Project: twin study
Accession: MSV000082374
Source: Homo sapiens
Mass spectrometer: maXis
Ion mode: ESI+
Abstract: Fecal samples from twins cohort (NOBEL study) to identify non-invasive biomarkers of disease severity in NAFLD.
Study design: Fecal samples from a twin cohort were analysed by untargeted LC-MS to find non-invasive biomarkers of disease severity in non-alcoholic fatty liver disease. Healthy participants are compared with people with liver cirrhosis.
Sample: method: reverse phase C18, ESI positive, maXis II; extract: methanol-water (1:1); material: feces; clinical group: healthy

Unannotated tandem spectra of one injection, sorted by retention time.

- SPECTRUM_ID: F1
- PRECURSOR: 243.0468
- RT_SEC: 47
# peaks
* 243.0462 (100)
* 239.0016 (6)
* 236.0464 (4)
* 227.9454 (6)
* 225.0785 (9)
* 209.9777 (6)
* 189.0063 (6)
* 183.9962 (5)
* 182.9936 (10)
* 176.9834 (9)
* 171.1165 (4)
* 159.0102 (9)
* 155.9734 (6)
* 115.0531 (8)

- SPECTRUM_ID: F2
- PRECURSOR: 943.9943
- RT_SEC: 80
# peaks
* 943.9904 (100)
* 870.0104 (11)
* 865.9268 (13)
* 784.8994 (13)
* 778.0507 (13)
* 720.7087 (11)
* 701.9138 (10)
* 694.4560 (11)
* 692.9224 (12)
* 614.2966 (17)
* 590.8763 (9)
* 546.0005 (8)
* 523.1758 (16)
* 432.8218 (11)

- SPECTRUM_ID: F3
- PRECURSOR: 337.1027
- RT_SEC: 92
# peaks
* 337.1046 (100)
* 335.2577 (10)
* 331.2217 (6)
* 306.9714 (4)
* 284.9040 (10)
* 261.0458 (13)
* 220.1319 (8)
* 88.9505 (7)
* 85.0034 (8)
* 84.9833 (6)

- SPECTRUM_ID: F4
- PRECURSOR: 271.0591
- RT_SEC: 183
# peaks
* 271.0628 (100)
* 251.0232 (6)
* 247.1656 (9)
* 247.0621 (5)
* 239.1778 (7)
* 225.1199 (5)
* 209.1191 (4)
* 194.0289 (6)
* 188.9147 (6)
* 178.0449 (5)
* 157.0946 (5)
* 154.0202 (11)
* 153.0153 (8)
* 137.0583 (5)

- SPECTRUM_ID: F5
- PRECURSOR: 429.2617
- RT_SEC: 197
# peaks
* 429.2660 (100)
* 427.2386 (9)
* 406.7624 (9)
* 375.2522 (8)
* 369.1177 (9)
* 311.0582 (6)
* 304.1174 (8)
* 299.0677 (10)
* 267.1205 (5)
* 230.1278 (9)
* 85.0639 (8)

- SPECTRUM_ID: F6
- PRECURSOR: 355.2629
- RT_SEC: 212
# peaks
* 355.2653 (100)
* 261.1851 (17)
* 237.1909 (9)
* 211.1548 (9)
* 199.1471 (10)
* 185.1317 (13)
* 183.1190 (13)
* 171.1146 (15)
* 159.1157 (12)
* 147.1147 (20)
* 146.1062 (11)
* 143.0826 (11)
* 119.0848 (10)
* 109.0985 (14)

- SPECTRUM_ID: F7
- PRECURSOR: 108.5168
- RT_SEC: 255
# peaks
* 96.0081 (99)
* 90.9446 (8)
* 87.0020 (100)
* 86.0053 (16)
* 78.0016 (17)

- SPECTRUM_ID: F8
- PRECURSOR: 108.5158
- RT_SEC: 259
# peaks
* 96.0097 (50)
* 95.0109 (26)
* 87.0033 (100)
* 86.0042 (11)

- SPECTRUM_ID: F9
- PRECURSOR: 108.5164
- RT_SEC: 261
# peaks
* 105.0132 (15)
* 97.0275 (10)
* 96.8816 (4)
* 96.0059 (25)
* 87.0032 (100)
* 86.0068 (12)

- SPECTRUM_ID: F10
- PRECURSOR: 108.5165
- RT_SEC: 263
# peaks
* 96.0101 (17)
* 87.0031 (100)
* 77.9957 (12)
* 77.0035 (15)

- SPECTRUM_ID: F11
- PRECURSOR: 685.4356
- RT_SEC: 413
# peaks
* 685.4372 (100)
* 681.5047 (5)
* 667.6483 (4)
* 664.4556 (4)
* 648.6290 (4)
* 565.5396 (5)
* 564.5377 (4)
* 495.2615 (5)
* 439.1970 (5)
* 310.1532 (4)
* 301.2198 (5)
* 297.2796 (5)
* 266.9918 (4)
* 120.0323 (4)

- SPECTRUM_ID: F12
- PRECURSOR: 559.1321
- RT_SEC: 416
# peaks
* 559.1313 (100)
* 557.4543 (4)
* 557.2523 (4)
* 439.4023 (4)
* 358.0768 (4)
* 357.0500 (6)
* 299.0582 (8)
* 263.2323 (5)
* 224.0612 (5)
* 223.0653 (7)
* 209.0061 (5)
* 189.0111 (4)
* 136.0562 (5)
* 81.0684 (4)

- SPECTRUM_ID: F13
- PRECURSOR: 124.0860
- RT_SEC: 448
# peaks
* 124.0862 (100)
* 83.0573 (7)

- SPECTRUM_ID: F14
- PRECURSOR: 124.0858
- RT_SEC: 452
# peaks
* 124.0853 (100)
* 124.0360 (11)
* 123.9637 (4)
* 123.0890 (6)
* 122.9642 (5)

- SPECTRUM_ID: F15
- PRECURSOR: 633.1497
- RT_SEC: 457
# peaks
* 633.1488 (100)
* 373.0938 (11)
* 372.0975 (10)
* 357.0659 (10)
* 356.0721 (5)
* 342.9964 (5)
* 299.0644 (5)
* 285.0115 (8)
* 283.0280 (9)
* 266.9967 (4)
* 227.0403 (9)
* 226.0424 (6)
* 225.0458 (11)
* 224.0697 (5)

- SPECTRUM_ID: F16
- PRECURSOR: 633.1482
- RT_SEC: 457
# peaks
* 633.1506 (100)
* 373.0970 (17)
* 372.1003 (8)
* 371.0932 (5)
* 357.0577 (9)
* 356.0709 (4)
* 299.0720 (8)
* 297.0762 (6)
* 285.0258 (7)
* 266.0232 (5)
* 264.2767 (5)
* 226.0463 (6)
* 223.0632 (7)
* 170.0532 (7)

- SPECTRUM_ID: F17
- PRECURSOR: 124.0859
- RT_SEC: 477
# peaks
* 124.0874 (100)
* 83.0569 (4)

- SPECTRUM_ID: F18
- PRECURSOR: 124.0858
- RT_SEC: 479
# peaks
* 124.0856 (100)
* 83.0618 (12)

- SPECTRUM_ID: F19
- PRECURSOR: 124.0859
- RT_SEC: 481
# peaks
* 124.0861 (100)
* 83.0584 (5)

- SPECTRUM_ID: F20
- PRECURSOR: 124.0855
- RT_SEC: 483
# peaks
* 124.0860 (100)
* 107.0584 (8)
* 79.0388 (5)

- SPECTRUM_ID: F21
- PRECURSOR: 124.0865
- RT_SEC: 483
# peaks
* 124.0853 (100)
* 81.0351 (5)

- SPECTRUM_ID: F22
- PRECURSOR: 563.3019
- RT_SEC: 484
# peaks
* 563.3000 (100)
* 535.2712 (16)
* 507.2770 (11)
* 461.2338 (16)
* 448.2274 (8)
* 447.2073 (8)
* 433.2390 (11)
* 420.2232 (14)
* 419.2231 (22)
* 419.1892 (8)
* 406.2006 (8)
* 405.2024 (12)
* 390.1786 (10)
* 374.1531 (7)

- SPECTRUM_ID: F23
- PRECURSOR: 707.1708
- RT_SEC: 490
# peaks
* 707.1660 (100)
* 445.1234 (3)
* 429.0931 (3)
* 373.0952 (12)
* 371.1058 (5)
* 359.0326 (4)
* 357.0679 (7)
* 355.0664 (5)
* 300.0687 (6)
* 299.0647 (8)
* 297.0928 (3)
* 227.0325 (3)
* 225.0603 (7)
* 225.0450 (6)

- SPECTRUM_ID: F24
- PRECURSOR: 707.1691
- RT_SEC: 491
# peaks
* 707.1684 (100)
* 447.1148 (4)
* 431.0776 (4)
* 373.0976 (11)
* 371.0993 (6)
* 359.0259 (3)
* 357.0755 (3)
* 355.0744 (11)
* 301.0584 (6)
* 300.0602 (4)
* 299.0626 (4)
* 225.0425 (7)
* 224.0600 (6)
* 91.0585 (4)

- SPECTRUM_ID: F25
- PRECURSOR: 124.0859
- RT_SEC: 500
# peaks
* 124.0862 (100)
* 83.0563 (5)

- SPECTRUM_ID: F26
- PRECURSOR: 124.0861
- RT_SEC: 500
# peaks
* 124.0862 (100)
* 83.0581 (6)

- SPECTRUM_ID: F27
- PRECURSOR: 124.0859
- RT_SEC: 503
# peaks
* 124.0873 (100)
* 115.9632 (3)

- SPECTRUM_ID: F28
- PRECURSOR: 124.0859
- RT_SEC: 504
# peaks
* 124.0860 (100)
* 121.9529 (4)

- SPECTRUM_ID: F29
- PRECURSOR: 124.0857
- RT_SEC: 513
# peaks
* 124.0860 (100)
* 107.0581 (5)

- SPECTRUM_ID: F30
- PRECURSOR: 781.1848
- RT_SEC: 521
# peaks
* 781.1880 (100)
* 446.1169 (6)
* 431.0875 (5)
* 373.1053 (7)
* 372.1002 (13)
* 371.1028 (13)
* 356.0723 (7)
* 355.0725 (13)
* 301.0620 (9)
* 299.0618 (14)
* 285.0088 (6)
* 225.0405 (9)
* 224.0649 (5)
* 223.0633 (13)
